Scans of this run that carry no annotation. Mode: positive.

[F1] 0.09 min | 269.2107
252.2236 223
252.1855 204
252.1186 369
251.1921 603
233.1816 73
227.1338 145
215.1739 153
186.9906 110
185.0940 283
181.1238 86
181.0793 237
168.1533 353
168.0953 119
168.0612 177
166.9485 999
164.9464 108
162.9258 82
149.0578 78
143.1511 96
142.0898 134
139.1061 165
135.0756 93
126.0140 247
123.0719 89
119.0800 92
81.0674 202
59.0679 86
59.0592 71

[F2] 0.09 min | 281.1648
281.1656 386
207.0904 195
206.0873 70
205.0843 37
151.0270 999
150.0261 744
149.0223 536
122.0312 31
121.0279 39

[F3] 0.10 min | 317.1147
317.1156 999
300.2233 32
300.1882 40
298.8974 27
282.2549 44
281.2558 40
275.1609 31
264.2027 30
257.9685 51
256.9630 624
238.8698 22
214.9463 31
197.0880 19
196.9966 39
128.9484 27
98.9780 58
88.1118 37
59.0627 76

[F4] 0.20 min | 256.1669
239.1308 999
221.1473 32
214.1487 212
197.0852 67
196.1328 41
195.9965 39
173.1230 33
163.0698 641
155.0750 45
154.9712 148
133.0819 67
127.0828 283
113.9472 74
105.0305 205
102.0892 33
101.1064 32
89.0582 45
85.0384 73
84.0791 75
59.0501 77

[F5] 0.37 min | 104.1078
104.1053 999
60.0813 312
59.0722 19
58.0658 193

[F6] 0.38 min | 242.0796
225.1387 32
224.0912 82
207.0883 30
188.8222 132
186.8360 53
186.8236 77
183.0067 255
181.9545 91
167.9666 64
167.9508 64
165.9857 90
165.9642 298
160.0328 999
142.0589 34
114.8914 632
112.8949 335
112.0354 45
58.0683 37

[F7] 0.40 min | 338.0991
338.1039 792
280.0936 35
280.0600 35
263.9280 103
261.9290 256
256.0954 999
240.1203 175
239.9850 466
239.8997 108
238.0925 55
237.9865 173
226.0225 32
205.9688 58
203.9329 71
201.9309 82
197.9707 30
197.0221 196
195.9768 68
181.9608 146
181.0471 103
180.0043 61
166.9506 68
165.9663 456
151.9513 44
114.8912 86
112.8947 235

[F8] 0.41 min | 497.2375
497.2369 999
414.8981 53
398.9247 183
332.8944 141
316.9216 616
300.9479 172
234.9169 256
218.9429 394
136.9398 495

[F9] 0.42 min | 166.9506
166.9510 999
149.0264 18
126.0225 24
121.0841 286
120.0798 20
104.0578 49
103.0524 13
92.0576 10
91.0557 10
80.0597 13
78.0423 10

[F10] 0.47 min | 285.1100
285.1121 999
267.2200 10
267.1967 41
267.1784 10
249.1733 16
248.2162 12
243.1384 12
225.0634 9
225.0206 12
221.0714 9
213.0616 9
211.1120 11
211.0734 19
202.9673 240
199.1003 14
197.0516 22
185.1270 36
169.0751 10
165.0013 10
152.0576 19
142.0807 12
139.0120 9
123.0854 10
120.9653 88
112.8943 20
104.9893 9
100.0446 13
81.0754 9

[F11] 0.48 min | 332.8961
332.8930 353
234.9155 977
136.9394 999
136.0624 53
123.0566 32

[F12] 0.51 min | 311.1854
311.1835 999
294.2041 31
293.2126 73
293.1746 168
293.1177 29
276.1848 38
266.1855 27
255.1198 167
250.9388 64
237.1122 532
228.0329 24
221.1151 33
212.9692 23
209.1158 593
196.0536 23
194.1479 21
191.1136 18
191.1030 60
181.1225 56
181.0537 40
175.1149 23
159.1172 22
153.0535 51
135.0820 36
114.8908 46
111.0434 36
101.0597 22
83.0511 23

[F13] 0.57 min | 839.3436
839.3446 135
453.1685 999
425.1375 370

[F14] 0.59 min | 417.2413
136.0844 53
135.0795 81
133.0643 36
121.0923 169
120.0884 697
119.0854 999

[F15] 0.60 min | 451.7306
434.3435 782
434.2996 782
416.3147 128
398.3172 999
245.9499 98

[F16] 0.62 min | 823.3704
823.3736 481
453.1678 83
437.1949 999
409.1624 266

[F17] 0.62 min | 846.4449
846.4467 235
432.2388 524
415.2122 999
281.1386 82
135.0800 36
119.0851 115

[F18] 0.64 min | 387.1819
387.1861 999
369.1787 14
331.1306 386
275.0695 42
267.1256 57
231.0789 17
175.0149 134
147.0639 20
129.0527 15
121.0638 89
119.0505 20
105.0697 455

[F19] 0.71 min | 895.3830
895.3770 468
481.3521 33
481.1608 999
453.1688 602
437.1969 32

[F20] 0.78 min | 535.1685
535.1699 256
475.1514 127
453.1687 999
437.1963 81

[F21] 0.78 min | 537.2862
537.2835 999
504.1131 9
477.1880 9
477.1502 35
476.1648 8
475.1498 125
455.1732 236
454.1713 13
453.1772 56
453.1571 33
437.1903 10
416.2253 8
416.2133 13
343.0706 8
123.0911 52

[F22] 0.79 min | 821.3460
821.3465 195
453.1683 999
407.1374 108

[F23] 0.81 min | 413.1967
413.1975 999
396.3039 92
396.2185 14
395.3044 28
395.1920 34
395.1731 22
377.2807 28
353.2268 14
321.2655 16
292.9749 18
284.1849 23
279.1233 377
263.1415 32
263.1252 46
261.1155 19
245.1206 17
185.0988 19
169.1020 16
135.0804 39
133.0898 31
133.0642 429
129.0549 16
121.1033 16
119.0847 88
115.0737 34
107.0858 21
69.0349 19
59.0625 35

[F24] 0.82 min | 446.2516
446.2520 620
429.2274 999
415.2101 42
295.1539 34
281.1382 39
149.0944 56
135.0791 55
133.1000 113
119.0850 250
59.0626 32

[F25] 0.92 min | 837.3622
837.3682 384
652.5432 61
453.1694 999
438.1941 47
437.1968 33
423.1583 624

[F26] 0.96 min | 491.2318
491.2303 999
474.3284 8
474.3075 9
473.2945 12
473.0427 10
456.3457 12
456.2251 10
449.1454 12
433.2542 9
431.3115 9
431.1899 30
431.1064 9
409.1819 19
409.1605 11
409.0911 14
377.3224 9
357.1254 9
283.0965 15
59.0622 146

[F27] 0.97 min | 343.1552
326.2824 31
302.1454 179
301.1526 36
287.0614 47
241.9837 32
163.0740 999
105.0333 219

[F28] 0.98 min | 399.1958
399.1948 867
343.1313 999
338.9709 45
317.1144 139
287.0677 185
283.1146 36
250.0934 55
235.1501 56
227.0443 71
119.0842 184
83.0487 35

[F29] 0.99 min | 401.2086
401.2065 999
384.2118 30
384.1920 36
383.3520 32
383.3243 84
383.2906 118
365.2852 180
345.1335 54
344.1364 48
341.0977 35
319.1186 68
296.9573 36
273.2283 28
269.2329 31
257.2265 27
233.1166 35
187.1479 30
187.1105 24
177.1384 30
173.1315 37
159.1139 27
134.0668 25
133.0620 28
120.0859 27
119.0845 30
89.1135 53
88.1119 168
59.0625 470

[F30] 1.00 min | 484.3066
484.3067 999
467.3588 676
391.3029 60
327.1998 204
283.1712 23
265.1606 29
245.2111 96
221.1352 21
201.1857 27
177.1086 53
157.1576 48
133.0834 83
89.0584 60
88.1123 296
71.0865 25

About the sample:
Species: Homo sapiens
Sample: treatment: oleic acid 200 uM; method: positive mode QTOF lipidomics; genotype: PPP1R3B overexpression; medium: delipidated serum DMEM; material: cultured hepatoma cells; time: 24 h; strain: HuH-7 Lok
Title: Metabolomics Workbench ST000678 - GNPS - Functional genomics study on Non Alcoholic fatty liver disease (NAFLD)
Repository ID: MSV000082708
